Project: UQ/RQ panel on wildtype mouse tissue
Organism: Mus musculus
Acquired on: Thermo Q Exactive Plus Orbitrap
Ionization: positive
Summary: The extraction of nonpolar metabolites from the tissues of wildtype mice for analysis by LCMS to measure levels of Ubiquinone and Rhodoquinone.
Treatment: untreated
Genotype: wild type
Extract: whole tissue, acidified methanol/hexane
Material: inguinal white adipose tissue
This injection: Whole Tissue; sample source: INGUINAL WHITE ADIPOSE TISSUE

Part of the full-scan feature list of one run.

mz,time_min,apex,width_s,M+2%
881.7,4.79,3.7e5,6,-
628.6,4.79,1.8e5,2,-
683.5,4.79,1.5e5,4,-
829.7,4.79,1.3e5,4,-
657.5,4.79,1.1e5,6,-
835.6,4.79,9.1e4,9,-
965.7,4.79,8.4e4,6,-
862.6,4.79,7.9e4,9,-
785.6,4.79,6.2e4,10,-
821.7,4.79,5.9e4,6,-
615.6,4.79,5.8e4,9,-
855.7,4.80,4.2e5,3,-
725.5,4.80,2.6e5,4,-
678.6,4.80,2.4e5,4,-
850.7,4.80,1.9e5,8,17
876.7,4.80,1.8e5,6,-
652.6,4.80,1.1e5,4,14
687.6,4.80,8.5e4,4,-
806.7,4.80,7.7e4,9,23
825.6,4.80,6.1e4,8,-
846.7,4.80,5.4e4,10,-
783.6,4.80,4.8e4,17,-
646.6,4.81,2.2e5,4,16
699.5,4.81,1.2e5,5,26
904.8,4.81,1.1e5,11,-
673.5,4.81,1.0e5,6,-
833.7,4.81,6.0e4,4,-
930.8,4.82,1.3e5,4,-
916.7,4.83,1.7e5,18,-
875.7,4.83,1.6e5,8,-
610.6,4.83,7.1e4,7,-
797.7,4.83,7.0e4,8,-
764.6,4.83,5.7e4,2,-
620.6,4.84,5.7e4,3,19
663.5,4.85,5.1e5,12,-
905.7,4.85,2.2e5,28,-
849.7,4.85,2.1e5,7,-
680.5,4.85,1.9e5,5,-
823.7,4.85,1.6e5,7,-
864.7,4.85,1.4e5,17,-
932.7,4.85,1.1e5,19,-
790.7,4.85,7.6e4,4,-
795.6,4.85,7.1e4,7,-
769.6,4.85,6.7e4,8,-
858.7,4.86,2.6e5,18,-
804.7,4.87,5.4e4,16,-
681.5,4.88,5.3e4,4,-
603.5,4.90,1.9e5,5,-
959.7,4.90,1.1e5,20,-
985.7,4.90,5.5e4,6,-
602.6,4.90,4.9e4,8,-
998.3,4.91,1.3e5,3,-
610.6,4.92,1.8e5,8,-
753.5,4.92,7.5e4,3,-
732.6,4.92,7.4e4,3,-
660.6,4.92,7.1e4,5,-
711.5,4.92,6.2e4,2,-
611.2,4.93,6.7e4,2,-
901.7,4.94,9.8e4,22,-
612.6,4.94,7.1e4,2,-
753.5,4.94,4.8e4,9,-
706.6,4.95,4.6e5,2,17
727.5,4.95,3.4e5,4,22
711.6,4.95,2.9e5,2,14
837.7,4.95,2.1e5,7,-
616.6,4.95,8.9e4,3,17
634.6,4.95,8.7e4,2,23
797.7,4.95,7.2e4,9,-
689.6,4.95,6.8e4,3,29
675.5,4.95,5.9e4,6,-
891.7,4.96,1.1e6,8,-
917.7,4.96,9.5e5,5,-
865.7,4.96,6.8e5,9,-
877.7,4.96,5.7e5,5,-
851.7,4.96,5.6e5,7,-
680.6,4.96,5.3e5,3,11
701.5,4.96,4.2e5,4,19
685.5,4.96,3.5e5,4,12
839.7,4.96,3.3e5,10,-
603.5,4.96,2.5e5,7,-
857.7,4.96,2.5e5,5,-
601.5,4.96,1.6e5,7,-
813.7,4.96,1.5e5,6,-
647.5,4.96,1.4e5,4,-
832.7,4.96,1.4e5,18,-
811.7,4.96,9.7e4,8,-
799.7,4.96,9.7e4,5,-
828.6,4.96,8.5e4,5,-
702.4,4.96,6.4e4,21,-
659.5,4.96,6.4e4,6,-
750.4,4.96,5.6e4,4,-
822.7,4.96,5.0e4,10,-
612.2,4.97,1.1e6,2,21
907.7,4.97,5.2e5,11,-
933.7,4.97,4.4e5,9,-
881.7,4.97,3.7e5,11,-
834.7,4.97,2.3e5,6,-
808.7,4.97,9.5e4,6,-
831.7,4.97,7.4e4,7,-
801.6,4.97,5.1e4,19,-
